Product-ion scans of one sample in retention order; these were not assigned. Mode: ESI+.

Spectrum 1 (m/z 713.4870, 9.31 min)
87.0464 2
99.0817 2
108.0877 2
117.0929 3
157.1069 2
175.1339 2
226.9565 2
233.1767 2
389.2594 2
409.2751 2
438.2968 2
447.3001 4
467.3194 3
496.3419 3
505.3447 2
525.3597 2
563.3858 2
621.4326 2
679.4667 2
690.4799 3
709.9816 3
713.4863 100

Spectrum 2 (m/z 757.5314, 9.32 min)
117.0936 1
157.1051 1
175.1360 1
186.1280 1
215.1480 1
233.1777 1
331.2139 1
389.2577 1
447.3001 2
505.3414 1
563.3891 1
621.4280 1
679.4699 1
737.5149 1
757.5319 100

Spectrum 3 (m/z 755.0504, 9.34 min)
117.0934 78
157.1070 40
175.1356 70
186.1288 42
226.9558 24
233.1776 41
313.2051 35
331.2150 28
371.2428 23
389.2560 83
390.2602 27
447.2977 100
448.3004 36
505.3408 98
506.3458 28
563.3888 82
621.4313 53
679.4719 64
737.5090 53
751.5319 29
752.5247 34
753.5003 55

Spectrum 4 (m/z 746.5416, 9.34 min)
117.0940 30
157.1071 14
157.1249 16
175.1366 31
186.1267 14
233.1808 14
313.2043 14
331.2146 18
389.2581 33
447.2992 40
505.3405 33
506.3501 12
563.3862 23
621.4287 25
679.4723 23
713.4836 21
713.9876 14
725.5104 100
725.8425 96
726.1772 66
726.5121 32
737.5112 18

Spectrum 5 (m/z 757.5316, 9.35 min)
117.0932 1
157.1061 1
175.1353 1
186.1288 1
389.2578 1
447.3010 1
505.3430 1
563.3856 1
621.4269 1
679.4706 1
737.5130 1
757.5320 100

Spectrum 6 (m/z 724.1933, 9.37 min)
226.9570 31
233.1794 34
380.2479 47
380.7549 44
389.2557 48
409.2770 71
409.7794 41
438.2951 89
447.3008 82
467.3165 86
467.8171 36
496.3376 75
496.8428 43
505.3428 51
525.8678 39
563.3886 53
621.4276 60
679.4676 74
720.4944 64
720.9965 82
721.5041 100
722.5053 43

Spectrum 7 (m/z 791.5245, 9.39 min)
226.9550 3
496.3373 2
605.5597 2
757.5316 100
758.0323 88
758.5364 46
759.0375 17
759.5378 3
789.5712 3

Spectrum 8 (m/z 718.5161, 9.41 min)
117.0930 34
175.1348 32
226.9556 35
313.2068 26
380.2538 49
389.2592 48
409.2756 100
409.7699 26
438.2961 92
438.8005 32
447.2994 59
467.3179 85
467.8172 30
496.3395 79
496.8414 37
505.3422 37
525.3595 45
554.3806 45
563.3851 26
583.4011 30
621.4269 28
679.4724 26

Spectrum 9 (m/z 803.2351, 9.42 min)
117.0944 3
186.1266 2
215.1489 2
226.9532 5
313.2031 2
380.2545 3
389.2566 2
409.2716 3
438.2951 4
467.3166 3
496.3400 3
496.8397 3
525.3462 2
525.8558 2
583.4023 2
621.4220 2
679.4796 2
737.5040 2
757.5328 2
758.0367 2
801.5545 3
803.2347 100

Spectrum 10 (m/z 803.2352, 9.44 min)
117.0922 2
158.9680 2
186.1260 2
226.9555 6
380.2551 2
409.2729 2
438.2968 3
438.7956 2
447.2989 2
467.3161 3
467.8184 2
496.3389 4
505.3444 2
525.3616 5
525.8604 2
583.4031 2
612.4230 2
757.5380 2
795.5515 2
800.5148 2
801.5497 2
803.2336 100

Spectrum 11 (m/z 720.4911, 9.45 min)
117.0937 26
186.1276 25
351.2291 23
380.2531 40
389.2578 34
409.2759 57
409.7748 25
438.2946 64
438.7982 39
447.2996 30
467.3179 50
467.8175 23
496.3413 46
496.8430 26
505.3449 30
525.3599 35
525.8634 26
554.3813 24
563.3892 21
583.4035 19
679.4708 20
720.4952 100

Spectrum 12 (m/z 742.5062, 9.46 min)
117.0950 3
157.1260 2
175.1357 2
226.9556 3
265.9623 2
331.2116 2
389.2638 2
447.2994 5
505.3438 4
621.4250 2
679.4660 2
719.5076 2
725.2589 2
725.5091 10
725.8467 7
726.1761 2
737.5106 3
739.5099 5
740.0020 2
740.5070 2
740.5911 2
742.5075 100

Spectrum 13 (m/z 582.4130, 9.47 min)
158.9674 9
184.8925 10
226.9563 4
242.9265 3
243.9483 3
252.8788 8
267.1666 7
320.8633 3
580.3552 3
580.4227 5
582.4111 100

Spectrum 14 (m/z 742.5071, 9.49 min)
87.0453 1
158.9672 1
175.1359 1
226.9545 2
265.9662 1
389.2592 1
447.2999 1
505.3436 2
621.4331 1
679.4716 1
719.5051 3
720.0072 2
720.5092 1
725.5100 5
725.8466 3
726.1708 1
737.5146 2
739.5240 2
739.5802 1
740.4888 1
740.5751 1
742.5085 100

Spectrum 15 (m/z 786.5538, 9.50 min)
117.0943 1
157.1075 1
157.1247 1
175.1386 1
184.0772 1
186.1277 1
226.9561 1
233.1806 1
389.2563 1
447.3000 2
505.3436 1
563.3845 1
621.4334 1
679.4722 1
737.5087 1
757.5341 1
783.5458 1
783.6019 1
784.0379 1
784.2395 1
784.5348 1
786.5544 100

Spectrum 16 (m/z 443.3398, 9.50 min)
389.1736 10
441.3099 12
441.3587 5
443.3432 100

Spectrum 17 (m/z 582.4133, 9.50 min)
90.9790 4
158.9694 8
175.9585 4
184.8919 6
226.9548 10
242.9315 4
252.8807 4
267.1636 4
579.6430 4
580.4126 7
580.6805 9
580.9108 5
582.4110 100

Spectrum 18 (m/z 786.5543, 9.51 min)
117.0932 1
157.1231 1
175.1371 1
186.1249 1
215.1517 1
226.9565 1
233.1805 1
244.1720 1
331.2158 1
389.2553 1
447.3024 2
505.3397 1
563.3853 1
621.4293 1
679.4738 1
737.5139 1
783.5449 1
783.6104 1
786.5529 100

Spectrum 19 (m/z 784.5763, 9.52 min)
117.0925 85
157.1070 42
175.1351 47
184.0765 35
186.1284 48
226.9564 37
233.1785 33
313.2004 38
371.2480 35
389.2577 76
447.3008 91
505.3396 83
506.3427 30
563.3866 100
621.4290 63
679.4683 62
680.4729 30
725.5122 51
725.8412 61
726.1782 51
726.5160 50
737.5156 62

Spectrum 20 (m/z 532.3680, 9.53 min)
90.9789 12
158.9673 23
184.8903 11
200.9542 5
226.9578 22
337.1087 6
447.3023 5
529.3522 7
529.4019 8
532.3679 100

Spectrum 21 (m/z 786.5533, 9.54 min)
117.0937 1
157.1074 1
175.1356 1
186.1267 1
233.1788 1
313.2021 1
389.2563 1
447.2995 1
505.3425 1
563.3849 1
621.4292 1
679.4710 1
737.5166 1
786.5530 100

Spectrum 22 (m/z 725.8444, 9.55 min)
117.0928 1
157.1076 1
186.1292 1
313.2029 2
380.2537 2
389.2590 2
409.2706 2
438.2940 3
438.7990 2
447.2987 3
467.3160 3
467.8193 2
496.3398 2
496.8411 1
505.3400 2
525.3558 2
525.8627 1
554.3832 1
563.3809 1
621.4265 1
679.4765 2
725.8445 100

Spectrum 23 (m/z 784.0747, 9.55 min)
117.0928 66
175.1359 60
186.1270 52
215.1514 32
233.1802 47
313.2046 33
331.2145 26
371.2444 23
389.2567 83
447.2998 95
448.2999 24
505.3432 100
563.3865 93
564.3929 39
621.4249 66
622.4283 28
679.4692 61
680.4745 29
725.5062 39
725.8451 45
726.1772 32
737.5121 56

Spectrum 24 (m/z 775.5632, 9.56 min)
117.0931 78
157.1080 28
157.1263 30
175.1358 77
186.1276 36
226.9549 29
233.1778 50
313.2038 37
331.2109 37
389.2586 97
447.3012 100
448.3033 31
505.3426 86
506.3419 24
563.3844 72
621.4230 67
622.4279 26
679.4691 66
725.5058 27
737.5112 47
743.0099 30
772.5278 24

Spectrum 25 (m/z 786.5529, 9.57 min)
117.0930 1
157.1067 1
175.1362 1
186.1277 1
233.1788 1
389.2579 1
447.2993 1
505.3430 1
563.3859 1
621.4275 1
679.4702 1
737.5111 1
786.5532 100

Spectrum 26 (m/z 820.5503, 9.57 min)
786.4166 2
786.5521 100
787.0546 91
787.5549 51
788.0571 20
788.5608 7
802.8964 5
803.2372 4
803.5657 4

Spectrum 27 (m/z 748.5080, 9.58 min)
101.0611 3
158.9655 3
200.9535 3
216.9242 4
226.9558 10
678.6100 4
725.5123 100
725.8425 81
726.1791 64
726.5130 32
726.6030 2
726.8475 17
727.1744 8
744.5038 3
744.8546 31
745.0271 3
745.1915 53
745.5281 30
745.8602 16
746.1915 8
746.4701 3
746.5319 5

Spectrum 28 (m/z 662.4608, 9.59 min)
158.9654 16
184.8899 9
226.9562 30
233.0802 8
252.8822 36
253.8818 8
311.2974 9
320.8698 49
321.8729 10
388.8546 9
622.0356 11
659.3658 10
659.4454 19
659.8832 13
660.4620 17
660.9379 20
662.4652 100

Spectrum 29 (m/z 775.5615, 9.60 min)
115.0783 22
117.0931 66
157.1069 41
175.1364 52
186.1285 35
226.9568 20
233.1789 35
313.2055 33
331.2140 30
389.2571 86
447.2993 100
448.3030 21
505.3441 68
506.3451 23
563.3865 83
564.3902 25
621.4283 67
679.4724 66
737.5118 47
772.0333 43
772.5320 36
773.0333 18

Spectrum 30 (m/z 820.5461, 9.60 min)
226.9567 3
786.5534 100
787.0538 85
787.5558 49
788.0558 20
788.5563 5
802.9026 6
803.2394 6
803.5651 4

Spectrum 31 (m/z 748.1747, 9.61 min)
158.9657 4
200.9563 4
226.9554 10
265.9675 4
336.9369 5
678.6038 8
679.6114 6
725.5103 95
725.8466 100
726.1132 5
726.1776 77
726.5120 42
726.8454 12
727.1859 8
744.5185 9
744.8584 52
745.1917 74
745.5239 50
745.8621 25
746.1918 7
746.4741 5
746.5386 4

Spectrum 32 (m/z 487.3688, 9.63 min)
90.9768 4
158.9683 10
216.9252 7
226.9555 4
487.3676 100

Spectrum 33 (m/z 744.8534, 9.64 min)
158.9685 6
200.9570 5
226.9543 12
265.9685 12
621.4238 4
678.6146 12
679.4578 5
679.6188 5
725.2418 4
725.5095 86
725.7489 5
725.8433 100
726.1745 57
726.5117 24
726.8456 9
741.4930 8
741.5904 6
741.9913 5
742.4969 13
742.5988 4
743.0101 9
744.8584 68

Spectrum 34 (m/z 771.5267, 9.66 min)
99.0828 3
117.0925 5
158.9682 3
175.1361 3
186.1281 3
226.9547 19
362.9334 5
389.2569 4
430.9250 3
447.2995 9
505.3442 6
563.3843 5
621.4227 4
679.4703 4
725.5084 6
725.8436 7
726.1829 5
737.5093 3
745.5274 3
769.4455 3
769.5387 4
771.5295 100

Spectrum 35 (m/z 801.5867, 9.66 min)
117.0935 39
175.1352 25
226.9558 100
362.9318 34
409.2756 33
438.2947 51
447.2988 26
467.3207 89
496.3377 60
496.8437 26
505.3423 28
525.3585 58
554.3792 26
554.8825 23
563.3856 25
583.4026 31
612.4289 32
737.5062 28
771.5253 54
772.0272 64
795.5610 31
798.5558 33

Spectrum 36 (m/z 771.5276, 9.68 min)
87.0455 3
117.0942 2
158.9659 3
175.1354 2
226.9558 15
362.9347 3
430.9231 2
447.2964 2
505.3402 2
563.3864 2
621.4357 2
725.5147 5
725.8436 5
726.1782 2
737.5046 2
745.1968 3
745.5204 2
748.5349 2
749.0251 2
768.8746 2
769.5332 2
771.5293 100

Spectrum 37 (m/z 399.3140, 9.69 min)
128.9538 5
129.9903 12
184.8893 5
399.3130 100

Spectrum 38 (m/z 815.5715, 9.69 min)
117.0954 1
158.9679 1
175.1351 2
186.1286 1
215.1515 1
216.9269 1
226.9547 2
270.9832 1
291.2240 1
447.3023 2
505.3393 1
563.3863 1
621.4282 1
679.4681 1
737.5246 1
786.5605 5
787.0534 4
787.5508 1
795.0558 1
795.5526 1
812.8209 1
815.5748 100

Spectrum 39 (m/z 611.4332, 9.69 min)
158.9671 4
184.8921 3
200.9551 5
226.9555 4
252.8813 3
270.9843 2
282.2851 4
310.3159 6
320.8704 3
327.3414 2
565.5777 2
607.9237 11
608.1740 31
608.4225 18
608.6769 14
608.9278 2
609.1852 2
609.4377 4
609.7642 2
611.4344 100

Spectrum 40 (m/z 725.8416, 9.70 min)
117.0926 1
186.1280 1
226.9578 1
320.8697 1
351.2279 1
380.2521 1
389.2566 1
409.2738 3
409.7790 1
438.2973 3
438.7995 1
447.2980 2
467.3184 2
467.8212 1
496.3384 2
525.3600 2
554.3878 2
563.3882 1
583.4045 1
621.4290 1
679.4694 2
725.8437 100

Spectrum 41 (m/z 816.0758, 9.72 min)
117.0933 1
175.1354 1
186.1277 1
226.9541 1
331.2182 1
389.2572 1
447.2987 2
505.3416 1
563.3816 1
621.4295 1
679.4761 1
737.5112 1
786.5562 1
787.0596 1
795.5613 1
813.5945 1
814.5514 1
816.0752 100

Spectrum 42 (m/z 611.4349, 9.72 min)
158.9656 4
184.8916 3
200.9557 11
226.9525 6
252.8790 4
281.3039 2
282.2838 5
299.3128 3
310.3169 4
336.9318 3
565.5840 3
607.9265 6
608.1745 21
608.4222 31
608.6713 6
608.7556 3
608.9354 6
609.0942 3
609.4194 6
611.4340 100

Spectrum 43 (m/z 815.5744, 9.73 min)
117.0935 1
157.1057 1
175.1357 1
186.1276 1
215.1479 1
226.9534 1
389.2575 1
447.2967 2
505.3413 1
563.3850 1
621.4263 1
622.4352 1
679.4675 1
737.5090 1
795.5520 1
815.5737 100

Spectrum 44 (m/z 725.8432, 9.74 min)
117.0931 1
186.1275 1
226.9565 2
371.2420 1
380.2529 2
389.2577 1
409.2720 2
409.7787 1
438.2950 3
447.3030 2
467.3225 2
467.8169 2
496.3374 2
496.8411 1
505.3469 1
525.3563 1
554.3894 2
583.4036 1
621.4297 1
679.4660 2
690.4835 2
725.8430 100

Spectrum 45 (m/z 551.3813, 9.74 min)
142.9419 1
158.9666 2
337.1102 1
389.2614 2
447.3002 1
549.3629 1
551.3806 100

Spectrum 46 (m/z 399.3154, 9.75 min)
129.9896 15
184.8909 6
396.4726 5
397.3069 5
397.4612 5
399.3152 100

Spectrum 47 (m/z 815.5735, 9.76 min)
117.0929 1
157.1090 1
175.1360 1
186.1276 1
389.2569 1
447.2998 1
505.3410 2
563.3850 1
621.4280 1
622.4348 1
679.4701 1
737.5143 1
815.5737 100

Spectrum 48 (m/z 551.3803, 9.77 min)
117.0911 1
129.9902 1
175.1356 1
331.2105 1
389.2525 1
409.2768 1
447.3018 1
505.3384 1
551.3799 100

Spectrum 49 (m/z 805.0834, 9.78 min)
117.0933 6
157.1259 3
175.1364 4
186.1275 3
226.9554 6
233.1792 3
313.2050 3
331.2125 2
389.2595 7
447.3018 8
505.3429 7
525.3638 2
563.3834 6
621.4268 6
622.4319 3
679.4730 5
737.5117 5
738.5163 2
795.5568 4
802.8999 75
803.2342 100
803.5693 74

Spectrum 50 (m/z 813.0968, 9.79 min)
117.0927 56
157.1060 34
157.1259 19
175.1360 46
186.1286 44
215.1483 22
233.1799 24
313.2054 19
331.2139 23
389.2581 67
447.2998 100
448.3032 20
505.3414 67
563.3846 78
564.3882 25
621.4276 77
622.4317 23
679.4680 59
680.4710 22
737.5142 56
738.5184 21
795.5538 38

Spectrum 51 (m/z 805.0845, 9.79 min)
117.0927 5
157.1065 4
157.1242 3
175.1363 7
186.1278 3
226.9554 4
233.1791 3
313.2041 3
331.2167 3
389.2574 9
447.3006 10
448.3036 3
505.3441 8
563.3847 7
621.4276 8
679.4686 6
737.5100 7
795.5587 4
801.5533 4
802.8992 71
803.2344 100
803.5690 70

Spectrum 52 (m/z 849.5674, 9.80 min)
802.9035 3
803.2382 3
803.5699 2
814.5654 2
815.5735 100
816.0770 88
816.5775 52
817.0778 21
817.5802 5

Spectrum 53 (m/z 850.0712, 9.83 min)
802.9037 2
815.5741 100
816.0741 73
816.5783 40
817.0781 16
817.5838 5

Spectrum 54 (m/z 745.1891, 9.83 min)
200.9555 2
226.9553 5
265.9664 4
380.2521 2
389.2580 2
409.2730 4
438.2944 3
438.7938 2
447.2964 2
467.3118 3
496.3379 3
496.8397 2
505.3428 2
525.3554 2
679.4724 2
725.5080 15
725.8448 14
726.1752 12
726.5079 4
726.8428 2
737.5175 2
745.1907 100

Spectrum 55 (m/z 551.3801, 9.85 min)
129.9916 1
158.9653 1
331.2130 1
342.2266 1
351.2308 1
380.2520 1
380.7595 1
389.2598 1
447.2969 2
505.3485 1
546.5311 1
551.3808 100

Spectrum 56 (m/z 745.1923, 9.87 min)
117.0934 2
226.9541 4
265.9658 1
380.2559 1
389.2581 2
438.2899 3
447.2997 2
467.3120 2
467.8181 2
496.3417 3
525.3616 3
563.3793 2
678.6110 1
679.4734 2
725.5117 8
725.8423 9
726.1799 5
726.5111 2
737.5115 2
742.9020 1
743.5355 1
745.1924 100

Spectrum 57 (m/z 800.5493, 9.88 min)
117.0934 4
157.1094 3
175.1360 5
186.1279 3
226.9557 7
313.2046 3
389.2555 4
409.2718 3
438.2929 3
447.3023 5
467.3219 3
496.3387 3
505.3436 4
525.8644 3
554.8851 3
563.3810 5
621.4241 5
679.4712 5
737.5095 3
745.1886 3
795.5550 4
800.5494 100

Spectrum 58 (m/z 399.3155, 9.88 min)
129.9916 18
135.0072 5
399.3164 100

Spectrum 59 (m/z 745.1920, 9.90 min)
99.0816 1
186.1270 1
226.9568 3
265.9691 2
389.2593 2
409.2754 2
438.2941 3
447.2967 2
467.3173 3
468.3181 1
496.3392 2
496.8419 1
525.8589 1
554.3849 1
563.3857 1
621.4291 2
725.5103 4
725.8462 6
726.1754 3
726.5193 2
737.5195 2
745.1917 100

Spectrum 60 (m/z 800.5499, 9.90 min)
175.1373 3
186.1302 3
226.9548 10
362.9335 3
409.2766 2
438.2962 5
438.7961 2
447.2978 3
467.3171 5
467.8206 3
496.3357 3
505.3401 3
525.3583 4
525.8610 3
554.3723 3
563.3813 3
621.4341 3
737.5159 3
744.8515 4
745.5259 3
795.5567 3
800.5499 100

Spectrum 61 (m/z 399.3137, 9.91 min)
90.9784 6
129.9900 18
397.3023 8
399.3146 100

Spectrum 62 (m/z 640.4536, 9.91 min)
90.9782 3
158.9669 5
226.9546 7
265.9689 4
283.2743 2
636.9365 3
637.1930 3
637.3592 2
637.4473 8
637.5220 2
637.7018 3
638.4592 2
640.4554 100

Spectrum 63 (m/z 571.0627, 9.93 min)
90.9773 2
129.9895 2
158.9666 4
159.9692 1
200.9575 1
226.9554 3
265.9752 1
337.1186 1
380.2530 2
447.3019 1
496.3450 1
505.3307 1
563.3721 1
571.0634 100

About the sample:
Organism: Homo sapiens
Acquired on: impact
Material: feces
Method: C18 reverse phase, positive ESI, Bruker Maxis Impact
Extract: methanol-water (1:1)
Clinical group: healthy
Dataset: SEED Grants - - Fecal
MassIVE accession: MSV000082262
